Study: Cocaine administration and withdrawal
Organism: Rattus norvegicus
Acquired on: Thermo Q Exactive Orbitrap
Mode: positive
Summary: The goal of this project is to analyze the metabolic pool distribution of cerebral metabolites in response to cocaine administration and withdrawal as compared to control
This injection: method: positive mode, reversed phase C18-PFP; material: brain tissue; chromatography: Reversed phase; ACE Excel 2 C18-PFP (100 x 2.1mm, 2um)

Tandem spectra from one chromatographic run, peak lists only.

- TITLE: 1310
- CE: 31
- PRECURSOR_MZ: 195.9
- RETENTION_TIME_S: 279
163.9;100
177.1;6
178.0;6
151.1;4

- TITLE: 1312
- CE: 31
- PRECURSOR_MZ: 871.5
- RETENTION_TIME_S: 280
852.6;100
842.3;79
853.2;63
826.5;47
854.1;43
757.3;27
452.3;20
643.3;18
640.5;17
771.5;17
799.5;17
721.8;16
650.3;15
828.5;14
723.5;14
786.6;14
768.6;12
792.5;12
525.2;12
809.5;12
333.5;11
837.1;11

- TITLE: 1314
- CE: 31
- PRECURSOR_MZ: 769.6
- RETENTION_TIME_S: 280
752.4;100
751.1;71
640.2;46
731.2;44
726.3;42
740.1;40
751.8;39
722.0;36
741.1;35
750.2;32
522.5;26
436.6;25
733.4;25
630.1;22
571.4;22
710.9;21
665.4;19
542.2;18
467.3;17
515.2;16
550.3;16
492.8;15

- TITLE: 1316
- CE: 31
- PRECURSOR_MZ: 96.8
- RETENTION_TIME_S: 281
69.0;100
55.2;93
79.0;72

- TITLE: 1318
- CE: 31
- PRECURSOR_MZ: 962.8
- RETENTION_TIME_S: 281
945.6;100
944.4;77
927.6;53
943.5;40
765.8;37
834.5;31
736.3;29
940.3;27
895.2;27
946.5;27
735.4;26
933.3;25
893.0;25
935.5;23
920.2;21
847.6;21
667.7;21
900.4;20
762.1;19
818.3;19
942.1;19
426.2;18

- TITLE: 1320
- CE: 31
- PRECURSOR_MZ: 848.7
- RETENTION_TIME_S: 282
829.5;100
830.6;97
828.2;49
831.6;48
777.4;40
821.7;35
838.0;30
834.5;29
697.4;22
676.4;22
618.5;20
839.6;20
660.1;20
785.5;19
620.4;19
487.3;19
719.4;19
786.8;18
767.4;17
424.5;17
598.3;16
544.3;16

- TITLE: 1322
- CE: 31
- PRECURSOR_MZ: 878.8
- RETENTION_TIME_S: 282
860.5;100
859.6;54
861.5;49
862.9;40
405.8;27
835.8;26
539.4;22
685.1;21
703.5;20
841.4;20
667.6;19
745.5;19
756.5;19
843.3;17
811.5;17
720.5;15
622.2;15
766.7;14
850.4;14
408.4;14
607.5;13
738.6;13

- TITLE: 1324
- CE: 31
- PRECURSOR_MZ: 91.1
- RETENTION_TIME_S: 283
72.1;100
59.2;85
63.2;32
73.0;18
61.4;6

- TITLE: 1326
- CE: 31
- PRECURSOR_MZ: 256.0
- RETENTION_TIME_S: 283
239.1;100

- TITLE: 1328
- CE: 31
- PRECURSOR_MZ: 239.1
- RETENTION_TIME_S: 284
147.1;100
175.1;94
133.1;23
221.1;18
176.2;8
148.1;7
188.1;5

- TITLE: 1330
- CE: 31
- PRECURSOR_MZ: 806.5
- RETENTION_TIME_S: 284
789.4;100
787.6;88
788.5;67
761.3;43
778.8;40
608.4;37
742.8;36
763.6;33
769.0;30
678.4;27
697.7;26
759.8;25
777.0;24
589.2;24
567.9;24
677.3;22
540.4;21
484.0;21
422.2;21
651.4;20
588.1;18
528.2;17

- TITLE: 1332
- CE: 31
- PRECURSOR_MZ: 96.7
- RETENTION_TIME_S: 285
69.2;100
55.1;84
79.2;41
67.3;5

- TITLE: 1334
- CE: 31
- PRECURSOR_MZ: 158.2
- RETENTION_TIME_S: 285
102.1;100
116.1;5
103.2;4
57.1;3

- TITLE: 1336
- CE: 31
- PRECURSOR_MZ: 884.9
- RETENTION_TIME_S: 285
866.5;100
865.5;63
867.7;45
840.4;34
839.4;31
868.7;31
864.1;29
771.6;28
462.2;27
810.4;25
814.8;25
847.4;22
874.7;22
875.5;20
786.5;20
857.5;19
795.0;19
813.4;17
808.2;15
642.2;15
748.2;15
830.2;14

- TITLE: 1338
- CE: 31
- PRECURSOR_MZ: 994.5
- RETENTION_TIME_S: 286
976.5;100
977.3;46
904.3;35
975.6;32
880.4;30
949.5;29
921.7;25
985.0;23
936.0;23
577.7;22
978.5;20
950.4;20
682.9;19
752.2;18
807.7;18
864.1;17
957.7;17
306.2;15
966.1;15
951.6;15
928.6;14
894.3;14

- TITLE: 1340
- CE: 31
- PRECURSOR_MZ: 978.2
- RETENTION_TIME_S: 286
959.6;100
960.6;47
538.9;29
947.0;28
962.5;27
703.6;23
608.2;22
956.3;22
645.6;20
755.5;19
885.1;17
958.4;16
855.4;16
931.3;16
947.6;16
811.5;16
918.7;15
948.4;14
647.6;14
689.3;14
710.9;14
913.5;14

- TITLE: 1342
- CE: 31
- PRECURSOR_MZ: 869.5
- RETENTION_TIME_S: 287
695.3;100
848.9;99
840.5;92
850.6;82
752.5;46
566.6;46
816.6;42
721.1;41
852.8;38
842.6;36
641.6;31
815.0;31
851.3;31
788.4;30
722.1;30
755.8;29
847.5;29
852.0;29
556.4;27
808.5;23
835.4;22
260.1;22

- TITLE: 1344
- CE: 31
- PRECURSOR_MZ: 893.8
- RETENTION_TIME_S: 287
874.9;100
876.7;74
864.4;65
710.4;47
786.7;37
875.8;37
877.5;36
893.6;34
779.4;30
863.6;29
843.1;28
678.5;26
764.4;26
863.0;25
476.4;24
746.2;24
725.3;24
765.7;23
747.5;23
729.5;22
859.1;22
768.5;22

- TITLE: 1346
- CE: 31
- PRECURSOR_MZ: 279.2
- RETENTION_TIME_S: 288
201.0;100
202.1;11
279.1;8
219.1;4

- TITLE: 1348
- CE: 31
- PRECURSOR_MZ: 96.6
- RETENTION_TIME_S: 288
55.1;100
69.2;78
79.1;46
68.6;20
57.1;8

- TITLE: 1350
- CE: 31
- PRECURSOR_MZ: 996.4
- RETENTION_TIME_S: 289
978.5;100
977.5;70
979.4;50
976.5;46
960.8;45
915.6;26
844.8;22
965.5;20
850.9;20
849.6;19
938.4;19
959.0;17
982.1;17
922.5;16
364.4;15
754.2;15
625.6;14
944.2;13
968.4;12
839.6;12
886.1;12
861.6;12

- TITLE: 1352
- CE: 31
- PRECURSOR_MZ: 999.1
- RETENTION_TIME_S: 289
981.3;100
979.9;47
968.7;46
900.6;41
962.5;33
950.4;32
983.1;30
781.2;29
985.9;24
938.8;22
954.0;22
869.7;20
671.3;20
959.9;20
976.3;19
990.1;18
755.3;18
969.5;17
926.3;17
934.8;17
948.0;16
870.8;16

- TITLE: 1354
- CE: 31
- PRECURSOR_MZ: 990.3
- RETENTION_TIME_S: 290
972.6;100
971.7;58
945.4;40
970.6;34
799.1;29
956.3;29
959.9;29
379.3;24
951.3;24
434.6;24
969.8;24
962.9;23
508.0;22
902.6;21
807.8;21
973.7;20
846.4;19
894.6;18
490.2;17
979.7;16
787.6;15
859.4;15

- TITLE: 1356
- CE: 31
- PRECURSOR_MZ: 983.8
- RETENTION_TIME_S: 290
941.9;100
873.7;57
721.3;35
932.8;30
966.4;30
965.4;28
968.1;24
870.3;20
944.7;18
838.6;18
728.4;17
939.8;16
774.2;15
640.2;14
602.2;13
658.1;12
781.8;12
828.3;12
959.8;12
901.1;12
938.2;12
909.8;12

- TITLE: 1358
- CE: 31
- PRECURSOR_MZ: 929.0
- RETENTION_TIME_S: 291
916.0;100
912.7;48
624.5;41
910.7;38
911.7;31
909.6;31
882.7;24
894.5;24
816.3;21
914.1;20
815.6;19
892.5;18
902.5;18
483.2;16
884.7;15
907.6;14
865.7;12
700.7;12
880.4;12
901.7;12
581.3;12
812.5;11

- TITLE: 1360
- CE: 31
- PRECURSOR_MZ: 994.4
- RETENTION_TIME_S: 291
975.4;100
961.4;80
976.5;57
920.5;43
925.3;41
895.6;35
977.5;34
964.8;34
968.6;33
866.3;29
946.6;26
974.6;25
863.4;21
677.3;20
797.5;18
780.7;18
957.4;17
737.6;16
647.2;15
851.6;15
965.7;14
982.0;14

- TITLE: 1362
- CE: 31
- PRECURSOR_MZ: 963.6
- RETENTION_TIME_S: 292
945.6;100
796.5;62
873.8;57
935.1;46
944.6;46
894.9;42
919.7;40
892.9;39
924.8;36
946.7;32
861.9;31
953.3;31
741.5;29
842.0;28
729.3;28
831.3;28
903.6;27
458.5;26
700.6;25
737.5;25
454.2;22
942.0;22

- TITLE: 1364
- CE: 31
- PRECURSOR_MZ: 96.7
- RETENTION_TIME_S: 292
69.1;100
79.0;34
55.3;24

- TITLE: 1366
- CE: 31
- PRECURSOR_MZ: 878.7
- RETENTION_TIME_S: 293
864.2;100
852.1;74
847.4;68
853.0;63
842.4;56
857.3;54
849.9;52
846.3;46
822.0;43
841.6;42
840.0;41
867.8;40
848.4;34
858.0;33
853.8;33
863.5;30
860.3;29
862.4;28
855.4;28
851.5;27
820.7;27
835.8;26

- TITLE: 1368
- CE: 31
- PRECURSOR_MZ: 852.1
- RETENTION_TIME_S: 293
776.6;100
831.3;99
814.7;83
836.0;71
841.9;67
724.6;61
812.9;56
820.2;55
808.6;53
779.3;52
807.0;50
826.1;42
692.6;40
838.7;40
824.5;38
817.7;38
763.6;36
813.8;35
806.0;34
833.1;30
627.5;28
749.9;27

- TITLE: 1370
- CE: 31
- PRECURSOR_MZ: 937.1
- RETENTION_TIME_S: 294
908.5;100
817.8;85
863.9;79
867.6;79
919.5;71
921.0;70
893.1;66
865.1;64
836.0;50
866.3;49
619.1;45
909.5;45
878.8;45
506.3;44
872.5;42
901.5;40
719.1;36
461.4;30
923.1;24
630.1;24
862.0;22
899.3;21

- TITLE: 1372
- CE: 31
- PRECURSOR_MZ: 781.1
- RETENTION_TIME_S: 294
595.0;100
763.7;87
764.6;86
765.7;82
746.8;65
762.0;64
762.6;48
751.9;44
467.4;43
717.1;43
759.2;40
659.0;39
224.0;35
431.2;32
606.4;31
722.5;26
609.0;26
369.6;25
386.3;25
720.1;24
770.9;24
604.4;24

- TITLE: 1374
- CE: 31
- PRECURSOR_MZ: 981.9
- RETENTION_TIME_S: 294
962.7;100
965.0;57
963.9;41
968.7;40
956.3;26
880.8;25
967.1;23
952.6;20
953.7;19
853.4;17
941.1;16
944.9;14
875.9;14
946.3;10
869.8;10
806.3;9
673.9;9
779.4;9
931.3;9
937.3;8
462.2;8
973.2;8

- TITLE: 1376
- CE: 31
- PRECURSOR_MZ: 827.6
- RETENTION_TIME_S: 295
812.9;100
807.2;63
809.5;57
815.7;49
795.5;46
814.4;38
719.8;37
773.8;37
779.6;35
812.1;35
820.4;29
676.7;24
628.0;24
817.3;22
808.2;21
796.5;21
783.2;20
791.0;18
258.3;17
811.3;17
776.1;17
794.0;16

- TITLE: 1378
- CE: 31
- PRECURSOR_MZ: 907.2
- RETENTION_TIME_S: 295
864.0;100
878.5;83
884.0;58
886.3;52
874.2;40
879.5;39
856.8;36
891.3;33
807.7;33
889.5;32
867.1;31
875.3;29
840.1;29
830.7;26
805.1;26
859.7;25
766.6;25
890.5;23
816.2;19
888.5;19
884.6;16
828.8;16

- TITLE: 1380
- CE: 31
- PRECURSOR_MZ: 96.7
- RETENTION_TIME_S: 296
69.1;100
55.1;75
79.3;39

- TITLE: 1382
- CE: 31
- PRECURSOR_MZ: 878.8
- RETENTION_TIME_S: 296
829.8;100
808.9;67
864.8;33
861.7;23
751.6;21
843.3;21
858.7;20
786.0;19
815.2;19
823.4;18
553.7;17
669.3;17
441.3;14
415.3;14
851.6;14
792.5;13
849.7;13
840.6;11
804.0;11
764.1;11
832.6;11
802.7;10

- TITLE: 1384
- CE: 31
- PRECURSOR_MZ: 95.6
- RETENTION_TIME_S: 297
68.3;100
67.3;53
63.2;48

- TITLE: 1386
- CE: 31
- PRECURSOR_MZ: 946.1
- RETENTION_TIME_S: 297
917.0;100
876.3;56
926.8;55
820.5;55
918.9;43
824.4;40
745.4;36
859.6;30
798.5;29
900.3;27
862.6;25
901.4;25
874.8;23
855.2;22
918.1;22
945.7;21
929.8;21
485.9;19
573.2;19
927.7;18
912.9;17
872.4;16

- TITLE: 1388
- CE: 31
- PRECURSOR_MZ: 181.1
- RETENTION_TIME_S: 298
134.1;100
133.2;66
135.1;25
149.0;13
163.1;7
132.3;5
162.0;4

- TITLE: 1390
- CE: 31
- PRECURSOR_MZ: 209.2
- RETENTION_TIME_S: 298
194.1;100
209.2;61
195.2;11

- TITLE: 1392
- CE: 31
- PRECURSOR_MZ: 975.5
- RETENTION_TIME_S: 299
962.5;100
950.6;88
944.3;82
945.2;59
957.2;44
960.8;32
933.4;29
923.8;29
958.3;28
926.5;23
929.4;21
936.7;17
860.1;17
928.4;17
930.6;14
922.7;13
862.7;12
864.5;12
951.4;11
959.7;10
975.4;10
805.6;9

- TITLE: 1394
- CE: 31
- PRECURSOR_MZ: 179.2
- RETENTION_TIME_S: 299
109.1;100
95.1;67
161.1;36
119.1;35
123.1;34
81.1;20
135.1;18
105.1;18
133.1;15
69.1;11
83.1;10
121.1;10
137.2;7
151.1;5
110.1;5
67.1;4
162.2;4
179.2;4
93.0;4
132.1;4
111.1;4
96.1;3

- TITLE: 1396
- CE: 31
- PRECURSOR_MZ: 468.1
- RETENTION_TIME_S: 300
449.3;100
437.3;58
435.2;52
393.3;49
411.0;37
407.2;36
468.4;34
323.4;30
396.4;29
422.8;29
451.5;27
421.3;26
450.6;23
438.9;23
405.2;22
423.5;21
381.0;19
436.0;19
395.2;19
325.1;18
237.4;17
408.1;17

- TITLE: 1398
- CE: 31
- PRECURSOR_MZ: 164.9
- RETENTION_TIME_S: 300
133.1;100
132.0;10

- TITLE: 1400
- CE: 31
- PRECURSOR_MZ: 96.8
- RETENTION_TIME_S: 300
55.1;100
69.3;70
79.2;51
67.3;7
97.0;5

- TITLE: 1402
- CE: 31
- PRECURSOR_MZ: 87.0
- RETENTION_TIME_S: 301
69.1;100
55.1;39
57.1;4

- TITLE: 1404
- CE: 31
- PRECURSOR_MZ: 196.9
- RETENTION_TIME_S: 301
179.1;100
163.9;43
151.1;32
178.0;29
165.0;16
169.2;7
161.2;6
137.2;6
123.2;6
124.1;5
167.0;5
95.2;5
154.1;4
150.3;4
153.0;4
141.2;4
135.2;4
109.1;4
121.1;3
168.3;3
152.1;3
139.2;3

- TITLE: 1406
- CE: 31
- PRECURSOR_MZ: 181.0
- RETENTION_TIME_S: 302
134.1;100
133.1;61
135.1;22
163.1;7
149.1;4
132.1;4
162.0;3
161.1;3

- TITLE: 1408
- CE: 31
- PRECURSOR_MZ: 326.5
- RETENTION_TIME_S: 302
326.4;100
186.2;41
187.3;4
250.2;3
307.2;2
308.4;2
184.3;2
233.3;2
251.2;1
293.2;1

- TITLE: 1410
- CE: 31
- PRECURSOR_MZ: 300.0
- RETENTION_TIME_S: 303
281.1;100
283.2;88
267.1;78
282.2;53
199.1;35
271.1;34
255.2;30
257.1;29
243.0;24
269.1;24
169.0;22
273.1;22
253.2;20
167.1;20
254.2;18
225.1;14
160.9;14
256.1;13
268.2;12
263.2;12
272.3;12
239.2;12

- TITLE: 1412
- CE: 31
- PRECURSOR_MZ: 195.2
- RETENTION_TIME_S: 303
167.0;100

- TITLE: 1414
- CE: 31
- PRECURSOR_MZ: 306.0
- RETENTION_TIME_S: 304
289.1;100
271.2;45
287.1;38
288.2;29
273.0;26
277.0;14
259.1;12
216.9;11
145.0;10
261.0;10
275.2;10
263.1;9
228.8;9
306.2;8
278.9;8
278.1;7
245.0;7
232.9;7
290.8;6
260.2;6
249.2;6
264.1;6

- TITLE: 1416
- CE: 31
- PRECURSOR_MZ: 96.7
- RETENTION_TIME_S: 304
69.0;100
55.1;86
79.1;44
59.3;6
96.9;4

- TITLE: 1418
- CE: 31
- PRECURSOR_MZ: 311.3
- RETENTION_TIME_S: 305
293.2;100
311.3;94
278.2;36
266.0;28
280.1;27
265.3;24
279.0;20
281.0;17
275.2;15
155.5;13
294.2;13
297.0;11
223.3;11
251.2;11
267.4;10
183.2;9
301.8;9
237.2;8
123.2;8
305.0;8
125.2;8
283.2;8

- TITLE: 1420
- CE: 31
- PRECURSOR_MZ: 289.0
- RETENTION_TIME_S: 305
270.3;100
271.3;19
118.1;12
144.1;7

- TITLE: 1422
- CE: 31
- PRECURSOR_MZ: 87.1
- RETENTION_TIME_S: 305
69.1;100
55.1;94
57.1;8

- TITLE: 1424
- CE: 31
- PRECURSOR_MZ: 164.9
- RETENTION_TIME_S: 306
133.1;100
132.1;9

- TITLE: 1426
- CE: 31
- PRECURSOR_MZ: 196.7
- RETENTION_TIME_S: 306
179.1;100
178.1;71
164.0;66
165.1;36
141.2;26
151.1;26
167.0;24
105.1;19
169.2;15
168.1;14
147.1;13
109.1;13
150.1;12
137.2;12
161.3;10
95.1;9
123.2;9
155.2;9
153.1;8
119.2;8
152.2;7
138.2;7

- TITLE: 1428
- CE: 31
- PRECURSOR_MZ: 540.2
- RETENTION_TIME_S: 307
521.3;100
522.1;69
493.6;57
527.9;53
523.3;46
506.9;45
465.3;37
507.8;35
351.3;35
503.1;29
251.1;28
496.6;28
503.9;27
509.4;25
430.2;22
505.8;21
278.3;20
336.9;20
289.3;19
410.9;18
423.2;18
526.8;17

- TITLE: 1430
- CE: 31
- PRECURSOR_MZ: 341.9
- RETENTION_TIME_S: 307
325.0;100
309.2;3
310.3;3
323.2;3

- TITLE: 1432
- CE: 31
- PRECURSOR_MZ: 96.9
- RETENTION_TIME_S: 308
69.1;100
55.2;92
79.0;40
78.0;15
96.9;10
79.7;7
67.1;3

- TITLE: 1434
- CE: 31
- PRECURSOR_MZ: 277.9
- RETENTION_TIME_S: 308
259.1;100
235.2;76
245.0;75
260.1;50
201.1;45
246.0;36
261.2;30
221.2;30
219.1;24
249.1;24
231.1;24
234.2;20
241.3;20
233.1;17
263.0;14
247.1;12
232.1;11
203.2;11
204.2;10
217.0;10
262.1;10
189.1;9
